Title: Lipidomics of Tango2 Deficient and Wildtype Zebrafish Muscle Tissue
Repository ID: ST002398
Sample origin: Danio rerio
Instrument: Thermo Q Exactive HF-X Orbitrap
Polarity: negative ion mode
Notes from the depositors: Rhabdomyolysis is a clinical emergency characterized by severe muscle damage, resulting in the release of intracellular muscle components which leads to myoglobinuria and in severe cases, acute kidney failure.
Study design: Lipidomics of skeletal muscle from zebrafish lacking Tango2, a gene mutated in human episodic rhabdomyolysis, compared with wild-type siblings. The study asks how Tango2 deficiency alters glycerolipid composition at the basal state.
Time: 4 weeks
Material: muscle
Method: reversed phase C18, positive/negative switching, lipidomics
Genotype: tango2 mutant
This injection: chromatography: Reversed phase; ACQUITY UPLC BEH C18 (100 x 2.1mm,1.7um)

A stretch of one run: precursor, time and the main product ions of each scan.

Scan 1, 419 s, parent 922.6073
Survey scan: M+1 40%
main peaks (over 25%): 132.1307; 152.9947; 232.0658; 249.9437; 255.2338; 347.2605; 372.3097; 540.1107; 685.6602; 702.1495

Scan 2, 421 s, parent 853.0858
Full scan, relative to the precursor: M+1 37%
main peaks (over 25%): 853.0871
other peaks (up to 25%): 60.9314; 200.8920; 213.0144; 279.2341; 365.2710; 701.5832; 701.7053

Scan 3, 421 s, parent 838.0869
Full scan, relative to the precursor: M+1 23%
main peaks (over 25%): 60.9282; 60.9314; 701.6627; 838.0925
other peaks (up to 25%): 63.0029; 281.2516; 287.9665; 395.4089; 718.1422

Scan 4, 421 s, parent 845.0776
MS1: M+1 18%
main peaks (over 25%): 60.9293; 60.9325; 212.0090; 255.2325; 685.6849; 701.5308; 789.5821; 845.0752

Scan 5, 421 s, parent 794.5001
main peaks (over 25%): 60.9309; 213.0147; 249.1865; 277.2185; 301.7059; 701.6496
other peaks (up to 25%): 80.0671; 229.2228; 459.5254; 785.0963

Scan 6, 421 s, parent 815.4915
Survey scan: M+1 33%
main peaks (over 25%): 60.9270; 277.2177; 301.7056; 327.2356
other peaks (up to 25%): 283.2430; 407.1563; 424.2126; 437.2914; 632.8043; 701.6017

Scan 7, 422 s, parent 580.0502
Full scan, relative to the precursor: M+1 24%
main peaks (over 25%): 580.0502
other peaks (up to 25%): 53.0655; 60.9311; 164.8358; 165.1501; 367.0356; 471.0351; 491.0427; 559.0353; 560.0440

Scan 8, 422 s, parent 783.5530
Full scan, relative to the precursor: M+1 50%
main peaks (over 25%): 78.9582; 152.9957; 219.0667; 255.2329; 269.2495; 281.2497; 347.2613
other peaks (up to 25%): 365.2704; 501.2659; 513.2915

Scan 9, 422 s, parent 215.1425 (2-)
main peaks (over 25%): 125.8725; 157.8626
other peaks (up to 25%): 122.8928; 126.8803; 128.9949; 166.9921; 182.8601; 194.9877; 219.0799

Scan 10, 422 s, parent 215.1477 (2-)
main peaks (over 25%): 125.8725; 157.8628
other peaks (up to 25%): 60.9293; 116.9951; 126.8805; 128.9953; 166.9921; 182.8597; 194.9877; 195.0075

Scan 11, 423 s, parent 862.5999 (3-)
main peaks (over 25%): 219.0730; 1180.9507; 1892.2036

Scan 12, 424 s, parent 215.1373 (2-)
main peaks (over 25%): 125.8725; 157.8624
other peaks (up to 25%): 126.8801; 128.9949; 153.1282; 166.9918; 182.8597; 194.9870; 195.0066; 218.9639

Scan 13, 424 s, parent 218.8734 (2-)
main peaks (over 25%): 160.8414; 170.9870; 174.9895; 178.9921; 198.9816; 198.9998; 201.8344
other peaks (up to 25%): 60.9316; 129.8662; 132.9897

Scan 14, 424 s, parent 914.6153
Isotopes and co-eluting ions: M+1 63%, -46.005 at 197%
main peaks (over 25%): 281.2488; 347.2615; 702.0961
other peaks (up to 25%): 83.9576; 105.0957; 343.9634; 386.0879

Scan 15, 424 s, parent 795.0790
main peaks (over 25%): 60.9249; 60.9282; 126.9842; 249.1857; 277.2183; 281.2475; 795.0799
other peaks (up to 25%): 315.7137; 459.1264; 702.1113

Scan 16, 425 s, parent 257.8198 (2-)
main peaks (over 25%): 219.8455; 221.8425

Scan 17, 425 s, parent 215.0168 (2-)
main peaks (over 25%): 125.8725; 157.8626; 182.8593; 194.9874
other peaks (up to 25%): 60.9314; 126.8803; 159.0427; 166.9922; 195.0065; 215.0138

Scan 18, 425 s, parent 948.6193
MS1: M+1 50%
main peaks (over 25%): 78.9581; 269.9287; 281.2498; 347.2586; 504.2185; 702.1412; 884.6824

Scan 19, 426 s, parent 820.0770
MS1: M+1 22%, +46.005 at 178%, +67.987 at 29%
main peaks (over 25%): 218.1281; 820.0745
other peaks (up to 25%): 222.0267; 350.8129; 706.0931

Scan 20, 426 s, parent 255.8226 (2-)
main peaks (over 25%): 219.8456

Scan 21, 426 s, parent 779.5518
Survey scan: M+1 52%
main peaks (over 25%): 281.2495; 779.5524
other peaks (up to 25%): 60.9311; 64.9097; 239.7942; 385.2925; 393.3183; 497.2951; 702.1763

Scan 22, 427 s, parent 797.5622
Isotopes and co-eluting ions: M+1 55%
main peaks (over 25%): 60.9273; 283.2653; 797.5651
other peaks (up to 25%): 217.1522; 284.9411; 366.8592; 387.6951; 513.2875; 702.1094; 748.4119

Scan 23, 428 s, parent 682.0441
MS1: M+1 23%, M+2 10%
main peaks (over 25%): 213.0146; 453.0337; 682.0435
other peaks (up to 25%): 60.9305; 143.0108; 229.0088; 425.0171; 650.0508

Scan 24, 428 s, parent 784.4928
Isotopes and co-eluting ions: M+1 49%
main peaks (over 25%): 78.9581; 152.9950; 257.2285; 275.2023; 301.2173; 347.2601
other peaks (up to 25%): 59.0127; 60.9291; 269.2508; 348.2643

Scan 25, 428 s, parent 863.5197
main peaks (over 25%): 60.9284; 169.8085; 213.0143; 243.8634; 480.8895; 516.5261; 571.7419; 703.0842

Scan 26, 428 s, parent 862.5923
main peaks (over 25%): 60.9272; 63.9682; 208.0908; 213.0145; 318.6613; 541.8691; 608.0208; 610.6780; 651.7014; 703.1171

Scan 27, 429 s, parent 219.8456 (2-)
main peaks (over 25%): 219.8455
other peaks (up to 25%): 129.8661; 159.8930; 160.8416; 184.8763; 201.8354; 201.8793; 202.8877

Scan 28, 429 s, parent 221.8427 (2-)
main peaks (over 25%): 221.8426
other peaks (up to 25%): 60.9293; 162.8387; 176.8369; 186.8726; 202.8868; 203.8322; 204.8839; 219.8466

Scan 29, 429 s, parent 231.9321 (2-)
main peaks (over 25%): 99.9248; 100.9327; 115.9198; 116.9278; 127.8696; 143.9514; 175.9416; 186.9341; 187.9418; 215.9093

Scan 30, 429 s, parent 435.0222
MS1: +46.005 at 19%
main peaks (over 25%): 435.0233
other peaks (up to 25%): 152.9957; 215.8872; 215.9130; 248.0526; 296.9748; 327.0052; 347.0133; 395.0023; 415.0189

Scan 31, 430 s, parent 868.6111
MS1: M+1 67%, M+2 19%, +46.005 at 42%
main peaks (over 25%): 281.2493; 347.2589
other peaks (up to 25%): 60.9287; 60.9320; 78.9581; 199.8282; 379.2846; 701.2828

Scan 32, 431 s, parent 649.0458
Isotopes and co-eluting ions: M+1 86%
main peaks (over 25%): 649.0463
other peaks (up to 25%): 60.9301; 213.0148; 301.7096; 347.0135; 367.0194; 387.0274; 435.0224; 580.0517; 629.0402

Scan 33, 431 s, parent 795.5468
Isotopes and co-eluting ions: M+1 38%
main peaks (over 25%): 60.9313; 281.2491; 283.2646; 701.7581; 795.5420
other peaks (up to 25%): 96.9595

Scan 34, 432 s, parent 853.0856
main peaks (over 25%): 78.9581; 241.0124; 277.2178; 853.0903
other peaks (up to 25%): 60.9313; 96.9689; 152.9951; 213.0150; 223.0004; 413.2108

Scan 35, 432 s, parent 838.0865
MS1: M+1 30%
main peaks (over 25%): 60.9308; 617.1833; 701.9547; 838.0873
other peaks (up to 25%): 227.9655

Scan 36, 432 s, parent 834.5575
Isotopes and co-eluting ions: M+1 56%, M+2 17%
main peaks (over 25%): 60.9303; 255.2334; 283.2647; 347.2596
other peaks (up to 25%): 78.9582; 152.9958; 275.2020; 365.2715; 702.4781; 800.5535

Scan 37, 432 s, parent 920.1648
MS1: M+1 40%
main peaks (over 25%): 94.0261; 153.1217; 267.0721; 301.7078; 702.0701; 894.7791; 920.1615

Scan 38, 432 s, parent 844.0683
main peaks (over 25%): 275.2019; 301.2180
other peaks (up to 25%): 60.9260; 78.9579; 168.0424; 224.0708; 257.2290; 347.2583; 513.6152; 702.0332

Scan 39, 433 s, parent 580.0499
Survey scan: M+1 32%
main peaks (over 25%): 580.0502
other peaks (up to 25%): 217.2516; 217.2773; 224.1679; 367.0351; 491.0469; 559.0367; 560.0417

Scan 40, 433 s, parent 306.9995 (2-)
main peaks (over 25%): 306.9998
other peaks (up to 25%): 52.4984; 60.5781; 70.4404; 96.9591; 218.9872; 219.0829; 240.9910; 266.9889; 286.9912

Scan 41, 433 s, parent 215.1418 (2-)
main peaks (over 25%): 125.8725; 157.8627; 182.8592; 194.9871
other peaks (up to 25%): 60.7779; 122.8933; 126.8804; 128.9947; 166.9924; 195.0065

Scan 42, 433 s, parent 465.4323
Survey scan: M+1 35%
main peaks (over 25%): 465.4318
other peaks (up to 25%): 83.9069; 96.9589; 102.9479; 125.8727; 146.9380; 168.8906; 219.0750; 404.9905; 429.9943

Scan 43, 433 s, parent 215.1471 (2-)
main peaks (over 25%): 125.8725; 157.8625; 182.8591; 194.9873
other peaks (up to 25%): 116.9950; 126.8804; 128.9952; 166.9919; 195.0061; 219.0636

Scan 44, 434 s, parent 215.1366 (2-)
main peaks (over 25%): 125.8724; 157.8624; 182.8594; 194.9876
other peaks (up to 25%): 60.9295; 126.8808; 128.9953; 166.9926; 170.8707; 195.0069

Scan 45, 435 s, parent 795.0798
main peaks (over 25%): 60.9292; 60.9328; 281.2493; 283.2652; 301.7060; 795.0824
other peaks (up to 25%): 213.0137; 251.2023; 513.0098; 702.1984

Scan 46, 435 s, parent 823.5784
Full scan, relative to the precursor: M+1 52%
main peaks (over 25%): 309.2809; 823.5820
other peaks (up to 25%): 60.9271; 60.9309; 96.9591; 99.0078; 250.7757; 513.2921; 702.3123; 715.9792

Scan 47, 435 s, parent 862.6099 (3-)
main peaks (over 25%): 301.6538; 435.0206; 492.1267; 702.8727; 1095.8481; 1822.8750

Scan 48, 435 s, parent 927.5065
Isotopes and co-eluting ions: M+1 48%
main peaks (over 25%): 78.9583; 152.9954; 241.0130; 397.4609; 549.8851; 702.8743

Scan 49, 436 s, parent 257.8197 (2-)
main peaks (over 25%): 219.8456; 221.8425

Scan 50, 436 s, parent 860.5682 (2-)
main peaks (over 25%): 218.9882; 281.2491; 347.2592; 365.2694
other peaks (up to 25%): 60.5829; 78.9583; 150.2793; 218.9638; 329.4179; 348.3262

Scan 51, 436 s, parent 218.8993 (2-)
main peaks (over 25%): 160.8418; 170.9869; 174.9894; 175.0371; 178.9922; 190.9927; 198.9816; 199.0002; 201.8345
other peaks (up to 25%): 60.9317

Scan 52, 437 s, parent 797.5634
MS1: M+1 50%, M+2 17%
main peaks (over 25%): 283.2648; 797.5633
other peaks (up to 25%): 513.2870

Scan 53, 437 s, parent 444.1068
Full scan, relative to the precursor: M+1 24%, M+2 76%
main peaks (over 25%): 160.8416; 444.1067

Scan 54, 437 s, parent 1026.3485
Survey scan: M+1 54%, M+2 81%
main peaks (over 25%): 78.9581; 186.8666; 200.8820; 242.8919; 954.3984
other peaks (up to 25%): 152.9943; 259.8939; 301.7109; 502.9389; 703.8845

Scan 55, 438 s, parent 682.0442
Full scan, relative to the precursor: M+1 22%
main peaks (over 25%): 213.0148; 453.0338; 682.0441
other peaks (up to 25%): 60.9301; 143.0107; 160.8414; 229.0097; 650.0540

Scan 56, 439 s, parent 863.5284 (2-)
main peaks (over 25%): 215.7993; 435.0196
other peaks (up to 25%): 215.8247; 216.5537; 460.9356; 580.0472; 650.0457; 666.7590; 682.0399; 771.1582

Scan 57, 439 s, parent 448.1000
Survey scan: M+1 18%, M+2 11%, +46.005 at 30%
main peaks (over 25%): 164.8357; 448.1011
other peaks (up to 25%): 162.8385

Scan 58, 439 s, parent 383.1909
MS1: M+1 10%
main peaks (over 25%): 99.9248; 116.9277; 383.1899
other peaks (up to 25%): 84.9377; 100.9328; 115.9200; 339.1997; 371.1906

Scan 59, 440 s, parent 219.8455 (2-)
main peaks (over 25%): 160.8416; 219.8455
other peaks (up to 25%): 201.8346

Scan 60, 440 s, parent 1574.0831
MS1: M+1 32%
main peaks (over 25%): 283.2647; 797.5643; 798.5663
other peaks (up to 25%): 284.2682; 301.7089; 513.2884; 514.2895; 710.7553

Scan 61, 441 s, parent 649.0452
main peaks (over 25%): 649.0463
other peaks (up to 25%): 60.9113; 213.0157; 215.0534; 215.0797; 347.0140; 367.0203; 435.0228; 580.0494; 629.0396

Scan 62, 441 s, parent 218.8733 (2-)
main peaks (over 25%): 160.8416
other peaks (up to 25%): 174.9890

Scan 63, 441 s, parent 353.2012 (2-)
main peaks (over 25%): 96.9592; 353.2011
other peaks (up to 25%): 79.9562; 122.9750; 216.6504; 216.6768; 312.9913

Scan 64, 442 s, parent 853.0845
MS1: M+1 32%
main peaks (over 25%): 215.9537; 241.0118; 277.2176; 853.0861
other peaks (up to 25%): 78.9580; 152.9953; 213.0144; 223.0024; 279.2338; 405.6769

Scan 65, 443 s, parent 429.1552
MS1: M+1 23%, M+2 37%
main peaks (over 25%): 162.8930; 429.1554
other peaks (up to 25%): 161.8937

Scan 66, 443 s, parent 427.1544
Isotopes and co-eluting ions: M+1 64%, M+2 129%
main peaks (over 25%): 160.8922; 427.1551
other peaks (up to 25%): 159.8933; 161.8932

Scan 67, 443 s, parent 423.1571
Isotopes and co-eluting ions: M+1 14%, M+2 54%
main peaks (over 25%): 156.8943; 423.1569
other peaks (up to 25%): 215.9894

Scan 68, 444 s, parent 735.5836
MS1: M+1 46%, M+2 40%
main peaks (over 25%): 215.6360
other peaks (up to 25%): 60.7831; 60.7861; 65.5743; 69.1661; 87.1879; 166.0699; 166.8791; 235.2848; 265.5642

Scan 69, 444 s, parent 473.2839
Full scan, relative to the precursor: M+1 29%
main peaks (over 25%): 473.2835
other peaks (up to 25%): 60.9302; 139.0275; 162.8387; 163.8390; 164.8364; 205.1598; 417.1967; 452.9894; 457.2514

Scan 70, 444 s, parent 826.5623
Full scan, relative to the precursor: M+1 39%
main peaks (over 25%): 281.2492; 347.2597
other peaks (up to 25%): 78.9580; 140.0113; 196.0389; 216.8186; 216.8453; 347.3079; 365.2718; 826.5698

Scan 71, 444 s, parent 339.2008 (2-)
main peaks (over 25%): 339.2008
other peaks (up to 25%): 60.6734; 96.9591; 99.9248; 183.0119; 184.0198; 216.8296; 290.9881; 298.9934; 318.9835

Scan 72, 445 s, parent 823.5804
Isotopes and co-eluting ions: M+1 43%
main peaks (over 25%): 215.1547; 309.2807; 823.5797
other peaks (up to 25%): 60.8864; 215.1285; 275.2032; 276.2049; 277.2163; 278.2213; 513.2878

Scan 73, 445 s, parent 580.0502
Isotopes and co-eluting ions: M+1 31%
main peaks (over 25%): 580.0505
other peaks (up to 25%): 217.2294; 367.0357; 471.0312; 491.0470; 512.0240; 521.4554; 522.4641; 559.0372; 560.0434

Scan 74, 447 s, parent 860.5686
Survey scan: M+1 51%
main peaks (over 25%): 217.2034; 281.2482; 347.2591
other peaks (up to 25%): 140.0111; 301.6974; 365.2698; 826.5530

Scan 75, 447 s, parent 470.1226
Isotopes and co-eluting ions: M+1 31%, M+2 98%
main peaks (over 25%): 160.8416; 470.1210
other peaks (up to 25%): 59.0129

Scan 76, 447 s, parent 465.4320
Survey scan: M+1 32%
main peaks (over 25%): 465.4325
other peaks (up to 25%): 60.9311; 96.9592; 133.0648; 146.9382; 211.0768; 211.1135; 384.9993; 403.3924; 447.3866

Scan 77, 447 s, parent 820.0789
main peaks (over 25%): 275.2023; 277.2178
other peaks (up to 25%): 59.0130; 60.9266; 78.9580; 224.0713; 275.2339; 674.6335; 701.3382; 760.4968

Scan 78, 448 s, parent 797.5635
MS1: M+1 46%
main peaks (over 25%): 215.8333; 283.2648; 797.5658
other peaks (up to 25%): 301.7044; 513.2928

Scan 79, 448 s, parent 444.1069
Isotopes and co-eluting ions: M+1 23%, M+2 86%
main peaks (over 25%): 160.8417; 444.1067

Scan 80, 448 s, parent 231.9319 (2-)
main peaks (over 25%): 99.9249; 100.9326; 115.9199; 116.9278; 129.9356; 142.9436; 143.9514; 175.9415; 186.9341; 187.9419

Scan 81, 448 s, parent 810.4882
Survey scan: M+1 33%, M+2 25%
main peaks (over 25%): 60.9266; 275.2018; 277.2170; 347.2605; 702.1668
other peaks (up to 25%): 78.9579; 159.9916; 507.7818; 534.0103; 744.4156

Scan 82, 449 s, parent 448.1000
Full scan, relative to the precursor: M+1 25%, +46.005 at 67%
main peaks (over 25%): 164.8357; 448.1010
other peaks (up to 25%): 162.8385

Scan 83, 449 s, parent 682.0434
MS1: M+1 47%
main peaks (over 25%): 143.0110; 213.0139; 453.0334; 682.0449
other peaks (up to 25%): 60.9315; 229.0089; 239.0109; 301.7035; 650.0562

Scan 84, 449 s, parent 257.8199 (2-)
main peaks (over 25%): 219.8455; 221.8424

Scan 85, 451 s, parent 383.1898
main peaks (over 25%): 99.9250; 116.9277; 383.1882
other peaks (up to 25%): 60.9302; 84.9377; 100.9326; 115.9198; 314.9859; 342.9817; 362.9903

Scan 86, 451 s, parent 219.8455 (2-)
main peaks (over 25%): 219.8455
other peaks (up to 25%): 129.8664; 160.8416; 184.8766; 201.8348; 201.8807; 202.8867

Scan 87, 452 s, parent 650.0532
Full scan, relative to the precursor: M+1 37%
main peaks (over 25%): 650.0508
other peaks (up to 25%): 60.9314; 213.0150; 328.0140; 348.0189; 367.0184; 368.0287; 387.0259; 435.0251; 436.0288

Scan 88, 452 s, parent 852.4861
main peaks (over 25%): 78.9582; 152.9956; 215.0027; 215.0290; 301.2179
other peaks (up to 25%): 60.9329; 60.9361; 213.0146; 437.2074; 506.7634

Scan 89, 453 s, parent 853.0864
main peaks (over 25%): 78.9580; 152.9951; 301.2176; 853.0897
other peaks (up to 25%): 60.9308; 96.9684; 213.0143; 327.2342; 437.2079; 702.2214

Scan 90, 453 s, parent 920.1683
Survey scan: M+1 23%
main peaks (over 25%): 218.9762; 822.3732
other peaks (up to 25%): 72.0870; 152.9958; 247.7617; 403.6586; 410.9650; 689.5720

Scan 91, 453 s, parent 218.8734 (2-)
main peaks (over 25%): 160.8418; 174.9895; 178.9930; 198.9818; 198.9994; 201.8353
other peaks (up to 25%): 60.9320; 158.8927; 170.9871; 190.9933

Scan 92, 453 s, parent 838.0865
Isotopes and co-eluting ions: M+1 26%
main peaks (over 25%): 60.9267; 61.9875; 702.3380; 838.0901
other peaks (up to 25%): 138.8538; 152.9957; 364.2368

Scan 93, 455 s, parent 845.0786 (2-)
main peaks (over 25%): 845.0776
other peaks (up to 25%): 281.2489; 301.2176; 301.6555; 347.2597; 365.2686; 472.9985; 702.2767; 702.4115; 810.5703

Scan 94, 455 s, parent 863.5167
main peaks (over 25%): 60.9317; 213.0154; 384.7119; 703.1141; 729.7217

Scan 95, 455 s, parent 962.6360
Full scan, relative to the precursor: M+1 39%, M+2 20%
main peaks (over 25%): 281.2490; 702.2604
other peaks (up to 25%): 326.8149; 328.3828; 370.6811

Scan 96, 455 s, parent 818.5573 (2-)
main peaks (over 25%): 218.9003; 347.2593; 784.5475
other peaks (up to 25%): 153.4027; 255.2324; 295.2258; 365.2670; 436.2809; 1028.8130; 1124.6094

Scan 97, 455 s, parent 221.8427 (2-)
main peaks (over 25%): 221.8425
other peaks (up to 25%): 154.9915; 161.8935; 162.8386; 176.8368; 202.8864; 203.8324; 204.8832; 218.8711; 218.8975

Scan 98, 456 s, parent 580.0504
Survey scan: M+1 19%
main peaks (over 25%): 580.0504
other peaks (up to 25%): 60.9314; 347.0299; 367.0352; 471.0299; 491.0443; 540.0493; 559.0372; 560.0444; 570.9643

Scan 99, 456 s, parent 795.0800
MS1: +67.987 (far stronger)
main peaks (over 25%): 60.9298; 60.9330; 213.0149; 281.2487; 702.9272; 795.0750
other peaks (up to 25%): 90.0796; 519.1129

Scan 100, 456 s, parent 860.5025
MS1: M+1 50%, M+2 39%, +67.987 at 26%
main peaks (over 25%): 218.9703; 275.2004; 281.2491; 301.2183; 347.2619
other peaks (up to 25%): 86.0167; 248.9259; 301.7620; 327.2302; 378.1463

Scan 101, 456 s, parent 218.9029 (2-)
main peaks (over 25%): 160.8417; 170.9872; 174.9898; 175.0369; 178.9921; 190.9927; 198.9815; 198.9995
other peaks (up to 25%): 158.8924; 201.8355

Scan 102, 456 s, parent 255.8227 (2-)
main peaks (over 25%): 219.8455

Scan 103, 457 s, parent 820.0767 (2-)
main peaks (over 25%): 275.2028; 277.2184; 820.0795
other peaks (up to 25%): 60.9273; 60.9304; 78.9582; 251.2011; 301.2184; 347.2631; 348.2630

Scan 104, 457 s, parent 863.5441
main peaks (over 25%): 60.9303; 134.8580; 167.1250; 213.0142; 537.6655; 553.8484; 701.6235

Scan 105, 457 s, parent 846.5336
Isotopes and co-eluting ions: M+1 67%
main peaks (over 25%): 60.9269; 60.9303; 275.2023; 303.2330; 701.5975
other peaks (up to 25%): 199.1454; 712.2680

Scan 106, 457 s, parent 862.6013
main peaks (over 25%): 60.9298; 213.0142; 301.7063; 322.6749; 352.2950; 368.1214; 701.2879

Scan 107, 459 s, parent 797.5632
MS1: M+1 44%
main peaks (over 25%): 283.2649; 797.5654
other peaks (up to 25%): 60.9305; 102.9796; 217.7479; 263.2845; 468.0201; 473.9334

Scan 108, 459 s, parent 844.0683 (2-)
main peaks (over 25%): 347.2579; 844.0759
other peaks (up to 25%): 144.6206; 281.2466; 365.2704; 701.8918; 810.5735

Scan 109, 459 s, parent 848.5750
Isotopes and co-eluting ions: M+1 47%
main peaks (over 25%): 60.9269; 269.2496; 347.2593; 701.9167
other peaks (up to 25%): 74.9794; 78.9580; 249.7426; 304.2365; 477.4644; 767.8659

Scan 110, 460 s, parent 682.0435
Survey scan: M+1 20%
main peaks (over 25%): 213.0146; 453.0339; 682.0441
other peaks (up to 25%): 60.9301; 92.9947; 143.0107; 229.0084; 301.7035; 650.0547

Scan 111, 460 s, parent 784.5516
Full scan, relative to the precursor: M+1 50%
main peaks (over 25%): 347.2593
other peaks (up to 25%): 78.9581; 162.8391; 333.2411; 365.2708; 436.2856; 466.1511; 488.9692; 700.2520; 784.5504

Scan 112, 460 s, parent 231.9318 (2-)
main peaks (over 25%): 99.9250; 100.9329; 115.9199; 116.9277; 142.9434; 143.9518; 175.9415; 186.9337; 187.9415; 215.9105

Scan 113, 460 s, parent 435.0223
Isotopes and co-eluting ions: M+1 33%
main peaks (over 25%): 435.0232
other peaks (up to 25%): 152.9953; 215.8788; 215.9050; 306.9984; 327.0066; 347.0121; 367.0170; 395.0070; 415.0216

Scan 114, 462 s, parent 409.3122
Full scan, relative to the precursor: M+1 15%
main peaks (over 25%): 409.3122
other peaks (up to 25%): 129.9145; 216.1025; 300.6931; 328.9870; 348.9890; 368.9887; 384.3265; 388.9907; 389.9922

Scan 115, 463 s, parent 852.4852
main peaks (over 25%): 60.9300; 78.9581; 152.9953; 301.2177; 327.2328
other peaks (up to 25%): 213.0133; 257.2291; 437.2128; 455.2220; 580.0319

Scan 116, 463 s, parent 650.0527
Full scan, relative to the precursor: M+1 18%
main peaks (over 25%): 215.0085; 650.0506
other peaks (up to 25%): 60.9348; 213.0141; 328.0165; 348.0157; 387.0323; 435.0248; 436.0254; 581.0454

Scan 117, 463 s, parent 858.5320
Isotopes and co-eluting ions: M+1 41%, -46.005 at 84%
main peaks (over 25%): 60.9287; 78.9581; 152.9952; 263.2022; 309.8992; 327.2313; 577.5400; 662.6190; 703.0130; 743.1295

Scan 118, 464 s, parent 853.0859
main peaks (over 25%): 78.9580; 152.9953; 301.2169; 853.0881
other peaks (up to 25%): 60.9312; 213.0151; 227.1145; 256.7404; 302.2195; 437.2091
